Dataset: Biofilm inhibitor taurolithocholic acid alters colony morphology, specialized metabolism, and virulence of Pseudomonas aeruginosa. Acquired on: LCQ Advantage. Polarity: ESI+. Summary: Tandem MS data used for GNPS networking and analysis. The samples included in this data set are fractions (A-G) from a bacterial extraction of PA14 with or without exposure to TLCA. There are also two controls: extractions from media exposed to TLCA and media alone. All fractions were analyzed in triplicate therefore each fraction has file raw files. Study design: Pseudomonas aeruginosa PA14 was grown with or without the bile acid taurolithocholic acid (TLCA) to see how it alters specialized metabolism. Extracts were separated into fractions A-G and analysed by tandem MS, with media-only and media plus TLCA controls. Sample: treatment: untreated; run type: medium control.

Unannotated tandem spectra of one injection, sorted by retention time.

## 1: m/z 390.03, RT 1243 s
{"peak_list": [[275.53, 442], [304.04, 500], [316.31, 999], [343.63, 146], [345.25, 608], [346.32, 76]]}

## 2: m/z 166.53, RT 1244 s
{"peak_list": [[106.70, 42], [119.77, 285], [120.88, 126], [122.69, 24], [134.32, 140], [138.74, 128], [148.69, 647], [149.77, 49], [152.33, 100], [166.78, 999]]}

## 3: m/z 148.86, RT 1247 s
{"peak_list": [[85.63, 17], [89.29, 17], [100.87, 19], [104.98, 9], [107.73, 22], [111.65, 32], [115.23, 10], [116.46, 174], [129.87, 7], [130.59, 94], [133.48, 28], [134.43, 37], [148.84, 999]]}

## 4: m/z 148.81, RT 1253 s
{"peak_list": [[72.39, 14], [86.79, 13], [92.90, 31], [104.76, 19], [116.57, 94], [130.47, 45], [131.60, 22], [134.45, 96], [139.50, 13], [148.83, 999]]}

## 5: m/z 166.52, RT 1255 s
{"peak_list": [[104.70, 143], [119.66, 120], [120.75, 145], [138.67, 76], [148.17, 53], [148.88, 760], [149.77, 87], [151.32, 31], [152.45, 59], [166.84, 999]]}

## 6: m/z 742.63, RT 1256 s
{"peak_list": [[512.96, 81], [550.87, 134], [582.69, 117], [629.32, 121], [633.68, 999], [636.84, 480], [683.80, 156], [713.00, 509], [741.01, 330]]}

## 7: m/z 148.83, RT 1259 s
{"peak_list": [[72.83, 13], [100.85, 20], [105.44, 17], [106.81, 39], [116.49, 127], [120.29, 25], [130.68, 115], [134.27, 56], [148.85, 999]]}

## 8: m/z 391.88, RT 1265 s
{"peak_list": [[112.66, 67], [148.82, 805], [166.60, 249], [259.20, 39], [259.86, 104], [260.50, 525], [278.62, 999], [279.64, 73]]}

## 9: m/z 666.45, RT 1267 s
{"peak_list": [[629.81, 691], [637.91, 999]]}

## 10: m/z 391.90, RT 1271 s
{"peak_list": [[112.61, 43], [148.88, 714], [166.70, 310], [259.44, 94], [260.36, 714], [278.62, 999], [279.73, 46]]}

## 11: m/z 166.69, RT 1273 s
{"peak_list": [[80.78, 22], [104.26, 45], [107.43, 17], [108.51, 30], [120.56, 26], [124.62, 22], [134.40, 48], [138.71, 44], [148.15, 137], [148.82, 401], [149.62, 60], [151.36, 22], [152.51, 111], [166.78, 999]]}

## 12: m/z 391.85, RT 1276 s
{"peak_list": [[112.40, 93], [148.84, 639], [166.63, 295], [260.31, 651], [278.64, 999]]}

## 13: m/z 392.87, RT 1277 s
{"peak_list": [[112.66, 88], [113.51, 35], [120.92, 53], [148.86, 755], [149.91, 508], [166.63, 268], [167.69, 199], [168.73, 72], [258.83, 55], [260.36, 459], [261.46, 544], [278.69, 514], [279.66, 999], [280.73, 84]]}

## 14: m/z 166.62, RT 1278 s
{"peak_list": [[80.64, 18], [104.53, 13], [119.22, 44], [120.84, 16], [124.60, 35], [132.82, 14], [133.50, 22], [134.55, 38], [136.98, 64], [138.97, 73], [147.97, 27], [148.73, 399], [149.34, 25], [151.53, 82], [152.56, 72], [166.85, 999]]}

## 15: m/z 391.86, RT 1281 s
{"peak_list": [[112.56, 66], [148.87, 559], [166.70, 215], [258.91, 34], [260.33, 640], [278.64, 999]]}

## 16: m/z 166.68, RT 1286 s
{"peak_list": [[56.47, 19], [93.58, 24], [94.70, 28], [104.00, 20], [104.70, 30], [106.72, 34], [110.84, 36], [118.83, 28], [120.75, 17], [124.89, 24], [133.42, 22], [138.65, 79], [147.62, 14], [148.61, 426], [149.63, 71], [152.43, 43], [166.76, 999]]}

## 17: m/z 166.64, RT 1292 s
{"peak_list": [[72.80, 40], [83.76, 14], [104.68, 85], [108.72, 14], [119.84, 94], [120.78, 58], [123.65, 31], [133.56, 15], [134.72, 36], [136.60, 26], [138.58, 106], [147.61, 21], [148.63, 345], [149.29, 25], [151.64, 16], [152.50, 29], [164.98, 91], [166.80, 999]]}

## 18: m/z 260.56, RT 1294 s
{"peak_list": [[106.90, 69], [115.79, 27], [130.93, 50], [138.75, 67], [154.76, 28], [182.64, 25], [184.72, 33], [187.79, 51], [210.13, 35], [214.42, 28], [224.68, 95], [225.76, 32], [227.51, 49], [228.83, 58], [242.59, 584], [243.71, 149], [246.65, 143], [260.89, 999]]}

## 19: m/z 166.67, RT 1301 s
{"peak_list": [[59.74, 25], [95.04, 20], [95.79, 11], [96.87, 25], [106.94, 35], [120.03, 15], [120.81, 89], [122.68, 56], [134.85, 15], [138.68, 109], [148.57, 340], [149.45, 88], [150.85, 11], [162.59, 25], [166.82, 999]]}

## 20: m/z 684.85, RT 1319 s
{"peak_list": [[284.58, 45], [341.93, 38], [354.86, 114], [358.51, 171], [359.45, 106], [371.85, 38], [372.80, 70], [428.71, 999], [429.73, 462], [444.86, 52], [573.82, 40], [666.65, 40], [684.82, 36]]}

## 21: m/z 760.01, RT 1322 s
{"peak_list": [[266.85, 98], [280.75, 198], [283.08, 158], [298.46, 999], [299.49, 398], [300.48, 320], [354.73, 82], [358.15, 126], [359.65, 101], [428.76, 397], [429.84, 285], [430.89, 323], [461.72, 106], [502.84, 359], [503.78, 712], [504.64, 603], [758.11, 89], [760.00, 271]]}

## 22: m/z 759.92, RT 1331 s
{"peak_list": [[266.59, 76], [280.78, 105], [281.89, 202], [283.04, 64], [298.49, 999], [299.50, 525], [300.57, 337], [357.87, 62], [358.70, 95], [360.46, 117], [428.79, 434], [429.76, 418], [430.70, 298], [502.70, 604], [503.71, 826], [504.74, 484], [741.55, 256], [760.00, 70]]}

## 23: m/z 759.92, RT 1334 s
{"peak_list": [[280.93, 192], [282.26, 199], [284.50, 90], [297.67, 132], [298.52, 999], [299.59, 521], [300.58, 208], [358.55, 195], [359.54, 160], [360.46, 106], [428.72, 364], [429.72, 364], [430.80, 152], [502.77, 574], [503.66, 751], [504.67, 389], [741.52, 151], [759.75, 156]]}

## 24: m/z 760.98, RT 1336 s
{"peak_list": [[280.76, 154], [282.64, 119], [298.54, 810], [299.45, 338], [300.54, 399], [359.48, 164], [360.41, 99], [370.78, 107], [428.66, 233], [429.67, 169], [430.72, 442], [431.75, 154], [461.57, 115], [502.77, 265], [503.75, 314], [504.74, 999], [505.78, 152], [742.54, 320]]}

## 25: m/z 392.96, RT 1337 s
{"peak_list": [[112.37, 81], [113.56, 44], [148.84, 824], [149.81, 412], [150.76, 121], [166.57, 248], [167.63, 185], [168.55, 65], [258.74, 56], [259.84, 150], [260.63, 310], [261.42, 315], [262.51, 78], [278.09, 47], [278.74, 627], [279.66, 999], [280.53, 115]]}

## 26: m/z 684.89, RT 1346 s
{"peak_list": [[354.65, 119], [355.99, 42], [358.42, 213], [359.48, 94], [371.87, 33], [428.74, 999], [429.73, 658], [444.64, 41], [667.38, 47], [685.06, 151]]}

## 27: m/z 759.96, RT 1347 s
{"peak_list": [[280.90, 122], [281.86, 104], [284.40, 82], [297.40, 111], [298.52, 999], [299.58, 534], [300.55, 217], [356.14, 82], [359.62, 132], [360.49, 144], [428.83, 356], [429.91, 322], [430.86, 226], [502.83, 604], [503.75, 640], [504.80, 530], [741.71, 141], [759.99, 218]]}

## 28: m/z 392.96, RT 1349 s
{"peak_list": [[113.00, 60], [148.86, 999], [149.86, 664], [150.84, 156], [166.66, 270], [167.59, 342], [168.49, 86], [259.08, 112], [259.70, 56], [260.52, 626], [261.45, 689], [262.55, 105], [278.14, 73], [278.76, 612], [279.72, 948], [280.71, 141], [320.67, 72], [325.49, 48]]}

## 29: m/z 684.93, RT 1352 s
{"peak_list": [[342.86, 31], [354.82, 103], [355.63, 46], [358.45, 198], [359.45, 110], [372.38, 32], [386.62, 36], [428.77, 999], [429.81, 660], [626.62, 43], [650.55, 32], [666.72, 43], [683.23, 317], [684.79, 286]]}

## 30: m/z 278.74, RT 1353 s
{"peak_list": [[98.71, 36], [135.67, 32], [148.78, 342], [162.40, 37], [166.66, 503], [203.62, 142], [204.43, 999], [212.16, 71], [218.94, 42], [242.91, 42], [258.80, 48], [260.79, 74], [264.25, 53], [279.05, 232]]}

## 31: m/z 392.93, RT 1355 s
{"peak_list": [[111.09, 35], [112.43, 96], [148.86, 785], [149.87, 511], [150.83, 102], [166.09, 50], [166.73, 303], [167.67, 103], [168.78, 58], [259.66, 77], [260.66, 418], [261.50, 393], [278.73, 645], [279.66, 999], [280.73, 291], [375.06, 39]]}

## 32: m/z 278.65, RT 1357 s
{"peak_list": [[80.83, 39], [148.64, 72], [166.56, 234], [194.66, 42], [200.03, 81], [204.51, 999], [228.57, 65], [232.39, 34], [249.68, 85], [259.88, 51], [260.81, 90], [278.85, 410]]}

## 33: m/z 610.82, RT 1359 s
{"peak_list": [[220.87, 59], [238.60, 149], [267.81, 46], [299.63, 128], [354.83, 496], [355.68, 999], [370.56, 153], [371.57, 165], [373.13, 171], [386.14, 70], [386.78, 129], [515.49, 193], [592.53, 109], [610.63, 271]]}

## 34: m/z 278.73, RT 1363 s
{"peak_list": [[112.16, 96], [136.86, 45], [148.86, 453], [166.63, 773], [189.82, 104], [203.85, 122], [204.56, 999], [214.11, 58], [222.83, 83], [232.60, 69], [233.33, 58], [247.01, 30], [250.58, 80], [253.24, 89], [259.70, 147], [260.64, 338], [278.93, 117]]}

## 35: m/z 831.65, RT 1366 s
{"peak_list": [[268.90, 91], [280.86, 42], [284.71, 299], [294.61, 69], [298.30, 77], [325.19, 37], [354.81, 999], [358.05, 262], [428.65, 321], [502.76, 86], [741.88, 81], [828.50, 34], [830.13, 354]]}

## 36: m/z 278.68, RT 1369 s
{"peak_list": [[85.46, 40], [142.19, 40], [144.52, 90], [148.87, 192], [162.59, 97], [166.64, 496], [190.46, 109], [203.27, 115], [204.49, 999], [219.70, 99], [242.24, 32], [246.81, 31], [249.53, 52], [250.82, 47], [260.77, 150], [261.48, 35], [263.62, 48], [278.96, 210]]}

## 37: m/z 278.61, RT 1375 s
{"peak_list": [[146.93, 41], [148.77, 204], [164.60, 32], [166.62, 712], [180.41, 103], [204.44, 999], [242.66, 145], [259.70, 45], [260.58, 198], [269.82, 41], [278.88, 484]]}

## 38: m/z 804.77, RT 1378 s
{"peak_list": [[291.88, 76], [412.95, 869], [413.88, 999], [443.03, 75], [461.84, 72], [677.41, 85], [679.19, 81], [744.58, 44], [786.13, 132], [804.97, 65]]}

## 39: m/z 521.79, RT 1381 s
{"peak_list": [[238.59, 31], [297.43, 70], [333.72, 99], [351.30, 122], [377.81, 48], [395.48, 339], [396.09, 38], [409.63, 999], [484.02, 46], [512.36, 77], [521.67, 43]]}

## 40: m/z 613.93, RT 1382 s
{"peak_list": [[354.53, 253], [356.78, 617], [358.77, 432], [418.32, 331], [580.99, 285], [614.10, 999]]}

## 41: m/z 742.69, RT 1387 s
{"peak_list": [[393.18, 271], [498.62, 247], [584.08, 999], [591.16, 97], [595.81, 521], [600.05, 243], [630.48, 192], [652.08, 119], [700.89, 194], [714.04, 137], [724.27, 147], [725.09, 348], [726.24, 465], [742.85, 541]]}

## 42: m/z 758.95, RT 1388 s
{"peak_list": [[280.92, 133], [282.31, 52], [298.48, 999], [299.51, 154], [312.55, 99], [354.64, 75], [358.27, 139], [359.52, 96], [414.78, 40], [415.81, 37], [428.73, 491], [429.80, 222], [444.08, 47], [502.72, 901], [503.71, 289], [740.72, 93], [757.03, 46], [758.79, 96]]}

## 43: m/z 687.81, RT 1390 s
{"peak_list": [[268.56, 82], [284.81, 109], [357.67, 202], [358.49, 209], [359.43, 117], [360.49, 323], [361.50, 88], [362.52, 87], [371.50, 81], [428.75, 418], [429.90, 366], [430.74, 730], [431.65, 999], [447.87, 284], [459.92, 100], [463.64, 83], [678.68, 228], [688.00, 226]]}

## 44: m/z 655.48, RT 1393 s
{"peak_list": [[509.88, 65], [543.24, 39], [547.72, 32], [610.71, 174], [637.00, 22], [655.16, 999]]}

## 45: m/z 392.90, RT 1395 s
{"peak_list": [[112.56, 100], [113.52, 89], [148.87, 792], [149.88, 532], [150.90, 38], [166.63, 393], [167.53, 163], [168.81, 60], [180.31, 34], [260.17, 439], [261.38, 713], [278.72, 850], [279.68, 999], [280.60, 178]]}

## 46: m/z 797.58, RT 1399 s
{"peak_list": [[575.71, 536], [663.19, 270], [691.68, 383], [765.33, 999], [774.75, 319], [778.46, 711]]}

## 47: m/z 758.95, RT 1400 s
{"peak_list": [[266.81, 89], [267.72, 50], [280.84, 77], [282.70, 86], [297.40, 82], [298.46, 999], [299.36, 216], [358.41, 146], [359.42, 57], [372.54, 48], [414.79, 43], [415.82, 45], [428.75, 320], [429.74, 149], [502.68, 937], [503.68, 379], [740.57, 91], [758.74, 117]]}

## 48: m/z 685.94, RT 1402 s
{"peak_list": [[266.77, 63], [282.14, 41], [286.81, 50], [294.46, 53], [354.77, 131], [355.76, 68], [356.58, 67], [358.31, 179], [359.49, 333], [360.66, 172], [371.09, 70], [386.36, 50], [428.73, 999], [429.78, 848], [430.75, 747], [445.19, 36], [461.15, 39], [685.80, 332]]}

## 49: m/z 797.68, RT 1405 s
{"peak_list": [[706.88, 382], [725.05, 942], [741.47, 999], [776.95, 805], [797.99, 156]]}

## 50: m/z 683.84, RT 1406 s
{"peak_list": [[238.15, 38], [266.56, 33], [298.33, 45], [354.59, 98], [357.37, 82], [358.40, 282], [372.70, 132], [428.73, 999], [444.66, 71], [666.75, 50], [683.70, 180]]}

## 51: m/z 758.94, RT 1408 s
{"peak_list": [[266.62, 81], [280.92, 251], [282.47, 80], [296.90, 42], [298.47, 999], [299.49, 262], [311.95, 43], [354.71, 67], [358.47, 224], [359.42, 62], [415.01, 45], [428.76, 442], [429.74, 163], [502.74, 743], [503.73, 330], [740.79, 99], [756.96, 46], [758.88, 56]]}

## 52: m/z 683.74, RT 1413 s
{"peak_list": [[354.75, 62], [357.78, 119], [358.52, 222], [372.70, 51], [428.74, 999], [474.69, 32], [683.79, 50]]}

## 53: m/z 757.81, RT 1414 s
{"peak_list": [[266.67, 70], [268.96, 38], [280.92, 71], [282.53, 70], [297.54, 106], [298.40, 999], [312.44, 61], [354.83, 68], [358.28, 315], [358.89, 31], [414.83, 95], [428.61, 258], [444.74, 41], [460.74, 38], [502.70, 634], [534.27, 41], [757.98, 52]]}

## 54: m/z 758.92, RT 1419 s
{"peak_list": [[266.80, 44], [280.94, 133], [281.78, 60], [297.76, 55], [298.54, 999], [299.50, 246], [312.56, 96], [325.01, 47], [354.72, 97], [358.33, 107], [359.42, 102], [428.82, 493], [429.67, 126], [502.71, 905], [503.72, 325], [740.47, 150], [741.58, 47], [758.96, 96]]}

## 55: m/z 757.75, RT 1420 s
{"peak_list": [[238.44, 36], [266.76, 69], [280.94, 95], [282.35, 43], [297.58, 147], [298.51, 999], [312.47, 142], [344.14, 65], [354.71, 103], [356.25, 48], [358.41, 232], [372.74, 56], [414.75, 101], [428.73, 493], [502.64, 642], [640.50, 37], [747.73, 51], [757.63, 35]]}

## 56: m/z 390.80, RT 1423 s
{"peak_list": [[112.47, 42], [148.83, 999], [166.61, 454], [260.23, 197], [278.62, 716]]}

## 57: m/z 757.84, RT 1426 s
{"peak_list": [[266.79, 97], [280.90, 145], [282.76, 50], [297.73, 135], [298.44, 999], [312.46, 69], [342.29, 74], [344.47, 39], [358.44, 164], [371.63, 39], [414.70, 60], [428.72, 431], [444.51, 32], [502.66, 712], [740.11, 41], [757.67, 58]]}

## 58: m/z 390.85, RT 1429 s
{"peak_list": [[112.51, 57], [148.87, 999], [166.63, 562], [260.37, 274], [278.62, 836]]}

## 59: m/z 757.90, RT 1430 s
{"peak_list": [[238.47, 43], [264.80, 64], [266.71, 40], [280.84, 77], [282.51, 100], [298.34, 999], [312.48, 182], [324.86, 84], [340.60, 38], [344.30, 59], [354.73, 144], [358.29, 309], [414.76, 116], [428.67, 806], [444.72, 70], [502.67, 872], [758.03, 72]]}

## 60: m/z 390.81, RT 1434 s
{"peak_list": [[148.85, 999], [166.65, 512], [259.02, 45], [259.69, 48], [260.40, 255], [278.62, 896]]}

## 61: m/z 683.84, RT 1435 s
{"peak_list": [[268.62, 98], [298.65, 46], [354.81, 72], [358.41, 369], [370.29, 34], [372.54, 87], [428.70, 999], [460.48, 50], [683.53, 223], [684.23, 79]]}

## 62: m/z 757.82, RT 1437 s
{"peak_list": [[266.68, 52], [280.84, 76], [282.39, 77], [298.39, 999], [312.52, 38], [342.59, 39], [354.60, 64], [358.40, 308], [372.43, 33], [414.69, 55], [428.74, 351], [502.65, 684], [518.62, 34], [757.79, 32]]}

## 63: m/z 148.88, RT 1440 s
{"peak_list": [[58.21, 37], [72.59, 33], [104.57, 50], [106.80, 59], [116.41, 48], [130.60, 57], [133.42, 36], [147.19, 17], [148.73, 999]]}

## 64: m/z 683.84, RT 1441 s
{"peak_list": [[298.76, 50], [312.48, 33], [354.77, 126], [358.27, 190], [386.88, 31], [428.68, 999], [444.68, 35], [683.88, 123]]}

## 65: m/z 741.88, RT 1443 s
{"peak_list": [[512.63, 387], [583.23, 329], [629.93, 999], [668.86, 411], [724.21, 86]]}

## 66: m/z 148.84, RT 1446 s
{"peak_list": [[69.79, 23], [72.68, 67], [116.60, 127], [129.90, 7], [130.71, 77], [134.21, 60], [146.41, 18], [148.84, 999]]}

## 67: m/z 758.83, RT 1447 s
{"peak_list": [[266.77, 59], [268.15, 42], [280.84, 231], [282.57, 43], [297.60, 48], [298.52, 959], [299.55, 127], [312.57, 54], [344.34, 46], [357.70, 51], [358.57, 153], [386.44, 56], [428.12, 73], [428.77, 558], [429.70, 139], [502.70, 999], [503.75, 219], [740.49, 109]]}

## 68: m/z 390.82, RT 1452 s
{"peak_list": [[112.59, 73], [148.84, 999], [166.60, 501], [259.37, 54], [260.41, 270], [278.62, 872]]}

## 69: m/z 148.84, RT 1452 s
{"peak_list": [[72.67, 27], [85.80, 119], [100.67, 21], [103.86, 34], [116.49, 269], [120.60, 36], [121.71, 40], [130.77, 139], [132.09, 76], [132.93, 60], [134.34, 93], [148.85, 999]]}

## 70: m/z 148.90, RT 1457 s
{"peak_list": [[88.61, 14], [104.46, 15], [116.43, 57], [130.54, 63], [133.90, 6], [148.85, 999]]}

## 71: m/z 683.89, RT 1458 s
{"peak_list": [[284.54, 31], [354.70, 162], [358.52, 313], [372.26, 58], [428.72, 999], [460.57, 30], [683.62, 220]]}

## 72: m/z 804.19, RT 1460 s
{"peak_list": [[357.93, 124], [412.83, 999], [413.72, 75], [470.41, 120], [566.32, 103], [637.04, 74], [733.66, 52], [770.65, 89], [789.25, 128]]}

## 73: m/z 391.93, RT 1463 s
{"peak_list": [[112.51, 74], [148.82, 878], [149.74, 30], [166.65, 292], [258.60, 58], [259.70, 218], [260.51, 610], [277.82, 88], [278.67, 999], [279.66, 32]]}

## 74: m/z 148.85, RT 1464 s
{"peak_list": [[72.59, 23], [106.63, 38], [121.03, 15], [122.94, 47], [134.32, 44], [148.80, 999]]}
